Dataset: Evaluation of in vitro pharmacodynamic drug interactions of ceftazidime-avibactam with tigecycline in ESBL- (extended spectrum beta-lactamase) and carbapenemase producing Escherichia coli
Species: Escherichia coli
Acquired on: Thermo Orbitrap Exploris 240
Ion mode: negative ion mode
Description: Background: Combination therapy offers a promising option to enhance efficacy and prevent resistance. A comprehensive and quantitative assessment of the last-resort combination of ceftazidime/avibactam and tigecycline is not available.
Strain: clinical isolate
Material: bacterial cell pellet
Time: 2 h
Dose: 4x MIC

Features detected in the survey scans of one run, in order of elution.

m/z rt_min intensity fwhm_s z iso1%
247.170 0.72 6.9e5 7 - -
320.162 0.72 6.8e5 4 - -
317.140 0.72 5.8e5 5 - -
435.315 0.72 5.4e5 3 - -
359.281 0.72 4.5e5 7 - -
262.181 0.72 3.8e5 4 - -
388.225 0.72 3.6e5 7 - -
357.265 0.72 3.5e5 2 - -
403.343 0.72 3.2e5 4 - -
375.276 0.72 3.0e5 3 - -
404.220 0.72 3.0e5 2 - -
419.284 0.72 2.7e5 2 - -
431.302 0.72 2.7e5 4 - -
467.447 0.72 2.2e5 6 - -
469.390 0.72 1.9e5 5 - -
221.155 0.73 2.0e6 4 1 14
337.312 0.73 1.9e6 6 1 28
353.216 0.73 1.6e6 5 1 29
714.452 0.73 1.2e6 3 1 44
381.247 0.73 6.4e5 6 - -
317.270 0.73 5.8e5 6 - -
295.166 0.73 5.8e5 5 - -
389.292 0.73 5.6e5 8 - -
395.354 0.73 5.5e5 8 - -
281.212 0.73 5.4e5 9 - -
373.260 0.73 5.1e5 7 - -
298.166 0.73 4.9e5 3 - -
417.251 0.73 4.9e5 9 - -
730.446 0.73 4.8e5 3 - -
259.228 0.73 4.7e5 3 - -
489.325 0.73 4.6e5 3 - -
375.312 0.73 4.5e5 4 - -
275.177 0.73 3.7e5 6 - -
387.276 0.73 3.6e5 9 - -
301.275 0.73 3.4e5 6 - -
425.401 0.73 3.4e5 4 - -
407.284 0.73 3.3e5 3 - -
197.097 0.73 2.8e5 4 - -
224.028 0.73 2.7e5 8 - -
675.702 0.73 2.2e5 3 - -
267.197 0.73 2.2e5 3 - -
309.280 0.74 2.1e6 7 1 20
379.253 0.74 1.7e6 5 - -
658.517 0.74 1.6e6 4 1 64
381.338 0.74 1.3e6 6 1 28
381.232 0.74 1.1e6 5 - -
656.500 0.74 9.6e5 5 1 68
167.144 0.74 9.5e5 4 - -
321.211 0.74 9.2e5 5 - -
377.237 0.74 7.7e5 6 - -
425.258 0.74 7.3e5 6 - -
417.212 0.74 5.8e5 5 - -
623.598 0.74 4.9e5 2 - -
716.431 0.74 4.0e5 3 - -
333.229 0.74 3.8e5 9 - -
267.160 0.74 3.8e5 6 - -
435.225 0.74 3.7e5 10 - -
365.237 0.74 3.3e5 6 - -
397.333 0.74 3.1e5 9 - -
553.520 0.74 3.0e5 5 - -
367.322 0.74 2.9e5 8 - -
263.165 0.74 2.8e5 4 - -
439.380 0.74 2.8e5 8 - -
314.078 0.74 2.7e5 6 - -
439.416 0.74 2.5e5 5 - -
401.219 0.74 2.4e5 9 - -
412.344 0.74 2.0e5 4 - -
193.087 0.75 2.2e6 3 1 16
295.264 0.75 1.7e6 6 1 25
223.029 0.75 1.7e6 4 - -
353.307 0.75 1.3e6 6 1 38
700.436 0.75 1.3e6 4 1 44
254.140 0.75 1.0e6 3 - -
191.108 0.75 1.0e6 3 - -
567.536 0.75 9.6e5 4 - -
565.520 0.75 9.5e5 3 - -
686.420 0.75 9.0e5 5 1 46
225.150 0.75 8.2e5 6 - -
240.059 0.75 7.3e5 5 - -
426.217 0.75 7.3e5 6 - -
408.206 0.75 7.3e5 8 - -
566.524 0.75 6.6e5 4 - -
397.227 0.75 6.3e5 4 - -
134.895 0.75 5.9e5 6 - -
70.817 0.75 5.6e5 6 - -
314.162 0.75 5.1e5 6 - -
315.254 0.75 4.5e5 8 - -
595.567 0.75 4.5e5 2 - -
525.489 0.75 3.4e5 4 - -
413.328 0.75 3.4e5 5 - -
241.057 0.75 3.3e5 9 - -
401.292 0.75 3.1e5 8 - -
351.291 0.75 3.1e5 7 - -
702.414 0.75 2.8e5 3 - -
391.307 0.75 2.6e5 4 - -
379.322 0.75 2.6e5 5 - -
369.229 0.75 2.3e5 9 - -
118.904 0.76 2.2e6 11 - -
319.232 0.76 1.9e6 6 - -
539.505 0.76 1.9e6 3 1 38
630.485 0.76 1.8e6 6 1 48
351.221 0.76 1.6e6 5 - -
511.473 0.76 1.4e6 5 1 35
353.201 0.76 1.2e6 5 - -
249.150 0.76 9.8e5 4 - -
120.901 0.76 7.1e5 10 - -
303.233 0.76 6.9e5 4 - -
63.809 0.76 6.4e5 3 - -
275.223 0.76 5.6e5 6 - -
359.244 0.76 4.1e5 7 - -
337.275 0.76 4.1e5 4 - -
393.269 0.76 4.1e5 6 - -
333.265 0.76 3.8e5 6 - -
389.255 0.76 3.6e5 6 - -
309.244 0.76 3.4e5 9 - -
177.092 0.76 3.4e5 12 - -
563.505 0.76 3.3e5 3 - -
469.284 0.76 3.3e5 4 - -
317.233 0.76 3.2e5 2 - -
359.208 0.76 3.2e5 9 - -
70.313 0.76 3.1e5 4 - -
341.270 0.76 2.8e5 10 - -
343.213 0.76 2.5e5 11 - -
331.177 0.76 2.4e5 9 - -
275.129 0.76 2.4e5 4 - -
431.229 0.76 2.2e5 8 - -
235.134 0.76 2.1e5 6 - -
277.217 0.77 2.2e6 6 1 27
537.489 0.77 1.4e6 5 1 35
299.202 0.77 9.0e5 6 - -
461.294 0.77 4.7e5 5 - -
331.213 0.77 4.2e5 6 - -
419.265 0.77 3.5e5 6 - -
273.207 0.77 3.4e5 6 - -
385.224 0.77 3.3e5 6 - -
403.271 0.77 3.2e5 7 - -
371.244 0.77 3.2e5 6 - -
291.218 0.77 2.8e5 9 - -
371.281 0.77 2.8e5 9 - -
395.245 0.77 2.5e5 7 - -
445.245 0.77 2.4e5 6 - -
167.072 0.77 2.0e5 9 - -
195.078 0.78 9.3e5 3 - -
137.025 0.78 8.8e5 2 - -
349.206 0.78 7.6e5 5 - -
337.185 0.78 7.2e5 6 - -
345.229 0.78 7.2e5 8 - -
628.469 0.78 7.1e5 4 - -
233.082 0.78 7.1e5 4 - -
169.087 0.78 6.9e5 9 - -
361.224 0.78 5.5e5 7 - -
357.193 0.78 5.2e5 6 - -
341.306 0.78 5.0e5 8 - -
347.208 0.78 4.2e5 8 - -
317.197 0.78 4.0e5 8 - -
373.187 0.78 3.5e5 8 - -
301.238 0.78 3.1e5 4 - -
389.219 0.78 3.1e5 7 - -
523.473 0.78 2.8e5 8 - -
441.253 0.78 2.8e5 6 - -
433.245 0.78 2.3e5 6 - -
329.197 0.78 1.9e5 9 - -
509.458 0.79 9.0e5 4 1 40
283.155 0.79 6.1e5 6 - -
383.354 0.79 4.3e5 8 - -
535.473 0.79 4.3e5 4 - -
355.286 0.79 3.8e5 6 - -
387.239 0.79 3.1e5 9 - -
217.181 0.79 2.7e5 7 - -
233.176 0.79 2.7e5 8 - -
743.486 0.79 2.5e5 6 - -
672.405 0.79 2.4e5 4 - -
74.033 0.79 2.3e5 5 - -
343.176 0.79 2.2e5 6 - -
403.198 0.79 2.0e5 4 - -
291.200 0.80 1.7e6 6 1 16
323.169 0.80 8.0e5 4 - -
311.259 0.80 7.6e5 7 - -
722.495 0.80 7.5e5 6 - -
355.322 0.80 6.9e5 7 - -
313.275 0.80 5.3e5 6 - -
731.486 0.80 5.3e5 6 - -
225.113 0.80 5.1e5 8 - -
345.192 0.80 4.4e5 7 - -
251.202 0.80 4.3e5 6 - -
762.536 0.80 4.3e5 7 - -
375.203 0.80 4.1e5 7 - -
327.291 0.80 3.8e5 5 - -
387.203 0.80 2.6e5 9 - -
287.150 0.80 2.3e5 6 - -
283.331 0.80 1.7e5 4 - -
116.907 0.81 2.1e6 11 - -
211.171 0.81 1.4e6 6 - -
283.228 0.81 1.1e6 6 - -
295.228 0.81 9.4e5 6 1 20
301.166 0.81 7.1e5 10 - -
309.153 0.81 5.9e5 4 - -
361.188 0.81 4.7e5 11 - -
283.111 0.81 4.3e5 4 - -
771.517 0.81 3.4e5 7 - -
352.214 0.81 2.4e5 6 - -
717.471 0.82 1.9e6 6 1 46
201.014 0.82 9.1e5 4 - -
261.150 0.82 5.2e5 3 - -
287.187 0.82 5.1e5 8 - -
295.137 0.82 4.7e5 3 - -
303.181 0.82 4.6e5 9 - -
405.213 0.82 4.0e5 7 - -
315.145 0.82 3.7e5 7 - -
347.171 0.82 3.7e5 5 - -
325.239 0.82 3.4e5 9 - -
332.175 0.82 2.6e5 4 - -
315.181 0.82 2.3e5 7 - -
321.174 0.82 2.1e5 4 - -
211.098 0.82 2.1e5 6 - -
309.207 0.82 2.0e5 6 - -
761.497 0.82 1.9e5 6 - -
359.172 0.82 1.9e5 6 - -
377.182 0.82 1.6e5 4 - -
299.259 0.84 2.1e6 5 1 21
79.944 0.84 1.1e6 6 - -
83.058 0.84 9.5e5 7 - -
759.517 0.84 8.7e5 7 - -
761.533 0.84 8.1e5 7 - -
665.439 0.84 7.4e5 5 1 43
277.181 0.84 7.0e5 4 - -
253.181 0.84 5.4e5 5 - -
321.192 0.84 5.0e5 5 - -
776.548 0.84 4.7e5 8 - -
327.254 0.84 4.6e5 3 - -
705.471 0.84 4.6e5 4 - -
329.234 0.84 3.9e5 11 - -
363.240 0.84 3.7e5 6 - -
82.834 0.84 3.3e5 5 - -
80.055 0.84 3.1e5 5 - -
333.192 0.84 2.8e5 7 - -
245.140 0.84 2.7e5 6 - -
293.212 0.84 2.7e5 3 - -
85.949 0.84 2.3e5 7 - -
764.516 0.84 1.8e5 6 - -
247.155 0.84 1.6e5 6 - -
415.307 0.84 1.4e5 13 - -
281.139 0.84 1.3e5 6 - -
691.455 0.85 2.2e6 6 1 49
99.045 0.85 9.5e5 6 - -
285.244 0.85 6.2e5 4 - -
317.161 0.85 5.5e5 8 - -
195.103 0.85 5.4e5 4 - -
283.192 0.85 4.8e5 5 - -
289.166 0.85 4.6e5 6 - -
247.192 0.85 4.5e5 4 - -
95.050 0.85 4.3e5 4 - -
305.197 0.85 3.5e5 5 - -
421.245 0.85 3.3e5 7 - -
223.134 0.85 3.3e5 11 - -
319.176 0.85 3.3e5 6 - -
267.197 0.85 3.3e5 5 - -
263.186 0.85 3.2e5 4 - -
377.219 0.85 3.2e5 9 - -
707.486 0.85 3.1e5 5 - -
83.170 0.85 3.0e5 6 - -
281.176 0.85 2.5e5 7 - -
379.234 0.85 2.3e5 4 - -
275.125 0.85 1.6e5 4 - -
113.061 0.86 1.9e6 5 1 8
271.228 0.86 1.8e6 4 1 21
363.203 0.86 8.4e5 5 - -
333.156 0.86 5.1e5 4 - -
313.239 0.86 5.0e5 6 - -
137.061 0.86 4.8e5 4 - -
311.223 0.86 4.8e5 5 - -
97.066 0.86 4.6e5 4 - -
224.166 0.86 4.1e5 3 - -
275.150 0.86 3.8e5 3 - -
285.134 0.86 3.8e5 5 - -
139.077 0.86 3.7e5 6 - -
111.045 0.86 3.4e5 5 - -
735.481 0.86 3.2e5 4 - -
285.171 0.86 3.0e5 10 - -
291.145 0.86 2.7e5 3 - -
393.214 0.86 2.2e5 3 - -
453.235 0.86 2.0e5 4 - -
259.119 0.86 1.9e5 5 - -
151.077 0.86 1.8e5 4 - -
341.234 0.86 1.6e5 3 - -
663.424 0.86 1.5e5 3 - -
241.108 0.87 1.3e6 4 - -
305.161 0.87 1.2e6 4 - -
249.150 0.87 1.1e6 3 1 19
183.139 0.87 1.0e6 6 - -
195.139 0.87 9.7e5 5 - -
321.156 0.87 8.1e5 4 - -
379.198 0.87 7.9e5 5 1 20
241.181 0.87 7.4e5 6 - -
257.212 0.87 7.3e5 3 - -
311.187 0.87 7.3e5 3 - -
277.145 0.87 6.8e5 2 - -
259.155 0.87 4.9e5 8 - -
243.197 0.87 4.4e5 4 - -
257.140 0.87 4.1e5 8 - -
229.145 0.87 4.1e5 6 - -
251.129 0.87 3.5e5 4 - -
298.025 0.87 3.5e5 3 - -
87.009 0.87 3.4e5 4 - -
763.513 0.87 3.1e5 6 - -
303.145 0.87 2.8e5 4 - -
76.499 0.87 2.7e5 9 - -
319.140 0.87 2.5e5 2 - -
395.193 0.87 2.1e5 2 - -
273.135 0.87 2.0e5 6 - -
207.139 0.87 2.0e5 4 - -
335.172 0.87 2.0e5 4 - -
257.176 0.87 1.8e5 4 - -
315.197 0.87 1.8e5 3 - -
217.123 0.87 1.6e5 3 - -
311.150 0.87 1.4e5 5 - -
71.014 0.87 1.4e5 6 - -
245.176 0.87 1.2e5 6 - -
309.171 0.88 2.2e6 2 1 16
269.140 0.88 1.2e6 4 - -
169.124 0.88 1.2e6 4 - -
227.165 0.88 1.1e6 3 1 12
728.523 0.88 8.1e5 9 - -
236.096 0.88 7.5e5 2 - -
236.106 0.88 5.2e5 2 - -
229.181 0.88 5.0e5 4 - -
243.124 0.88 3.8e5 4 - -
719.529 0.88 3.5e5 7 - -
269.176 0.88 3.2e5 9 - -
79.614 0.88 2.8e5 3 - -
297.171 0.88 2.7e5 4 - -
243.160 0.88 2.2e5 4 - -
712.492 0.88 1.8e5 6 - -
299.187 0.88 1.7e5 5 - -
247.119 0.88 1.5e5 3 - -
155.108 0.89 7.9e5 3 - -
700.492 0.89 5.4e5 8 - -
215.165 0.89 3.6e5 3 - -
185.118 0.89 3.0e5 8 - -
285.207 0.89 2.8e5 5 - -
201.150 0.89 2.2e5 3 - -
215.129 0.89 2.1e5 3 - -
266.075 0.89 1.6e5 3 - -
261.134 0.89 1.5e5 5 - -
660.461 0.90 2.2e6 7 1 38
481.257 0.90 2.2e6 3 1 26
143.108 0.90 1.9e6 3 - -
483.273 0.90 1.7e6 3 1 32
213.150 0.90 1.6e6 3 - -
209.155 0.90 1.5e6 3 1 17
634.445 0.90 6.6e5 8 1 49
201.113 0.90 5.2e5 3 - -
263.129 0.90 5.0e5 3 - -
241.145 0.90 4.9e5 6 - -
199.134 0.90 4.2e5 4 - -
191.108 0.90 3.8e5 3 - -
342.240 0.90 2.7e5 9 - -
632.429 0.90 2.4e5 6 - -
169.098 0.90 1.9e5 2 - -
465.282 0.90 1.5e5 3 - -
740.523 0.90 1.5e5 4 - -
354.204 0.90 1.4e5 10 - -
421.753 0.90 1.2e5 3 - -
261.124 0.90 1.1e5 3 - -
584.273 0.90 9.0e4 9 - -
76.500 0.91 1.1e6 9 - -
729.526 0.91 3.4e5 8 - -
674.476 0.91 3.2e5 8 1 52
76.611 0.91 3.1e5 7 - -
79.391 0.91 2.8e5 10 - -
313.100 0.91 2.8e5 9 - -
123.902 0.91 2.7e5 6 - -
416.375 0.91 2.4e5 3 - -
134.865 0.91 2.0e5 20 - -
676.492 0.91 1.9e5 8 1 42
306.077 0.91 1.7e5 6 - -
704.487 0.91 1.5e5 7 1 50
844.511 0.91 1.5e5 4 1 33
315.097 0.91 1.3e5 3 - -
648.460 0.91 9.9e4 3 - -
223.799 0.91 8.8e4 5 - -
125.900 0.91 7.8e4 5 - -
676.456 0.91 7.2e4 3 - -
691.511 0.92 5.4e5 9 - -
201.026 0.92 4.8e5 7 - -
79.615 0.92 3.8e5 9 - -
191.020 0.92 2.7e5 5 - -
179.038 0.92 2.2e5 6 - -
701.495 0.92 2.0e5 7 - -
136.863 0.92 1.4e5 3 - -
102.056 0.92 1.3e5 11 - -
79.502 0.92 1.0e5 8 - -
730.540 0.93 2.1e5 11 - -
121.030 0.93 1.3e5 24 - -
82.505 0.93 9.3e4 9 - -
633.433 0.93 8.9e4 7 - -
141.017 0.94 1.0e6 5 - -
745.559 0.94 1.0e5 4 - -
61.988 0.95 1.3e6 2 - -
217.003 0.95 1.7e5 6 - -
